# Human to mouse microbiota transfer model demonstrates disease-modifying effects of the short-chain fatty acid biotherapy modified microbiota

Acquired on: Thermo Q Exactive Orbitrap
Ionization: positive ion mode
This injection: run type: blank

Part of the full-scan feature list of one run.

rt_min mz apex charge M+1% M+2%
11.22 183.0656 9.4e4 - - -
11.22 148.0397 9.2e4 - - -
11.23 747.8320 2.2e5 - - -
11.23 141.1083 1.1e5 - - -
11.25 132.0726 1.7e5 - - -
11.25 990.7560 1.5e5 - - -
11.25 174.1132 1.2e5 - - -
11.25 636.7919 1.1e5 - - -
11.26 297.1448 1.1e5 - - -
11.26 472.3791 1.0e5 - - -
11.26 679.4514 1.0e5 - - -
11.26 895.7865 1.0e5 - - -
11.28 118.0583 2.2e5 - - -
11.28 211.0951 1.2e5 - - -
11.28 157.0976 1.1e5 - - -
11.30 186.1244 4.3e5 - - -
11.30 166.1079 4.1e5 - - -
11.30 128.0823 2.9e5 - - -
11.30 215.0947 2.7e5 - - -
11.30 188.1037 2.5e5 - - -
11.30 114.0664 2.4e5 - - -
11.30 155.0693 2.1e5 - - -
11.30 118.0519 1.9e5 - - -
11.30 231.1343 1.6e5 - - -
11.30 194.1044 1.6e5 - - -
11.30 285.2417 1.5e5 - - -
11.30 227.1393 1.4e5 - - -
11.30 811.8029 1.4e5 - - -
11.30 148.1084 1.3e5 - - -
11.30 210.1125 1.3e5 - - -
11.30 357.1447 1.3e5 - - -
11.30 131.0820 1.3e5 - - -
11.30 324.2288 1.2e5 - - -
11.30 256.1770 1.2e5 - - -
11.30 261.1218 1.2e5 - - -
11.30 462.8509 1.2e5 - - -
11.30 413.7910 1.1e5 - - -
11.30 144.9767 1.0e5 - - -
11.30 208.1191 9.0e4 - - -
11.30 210.1365 8.9e4 - - -
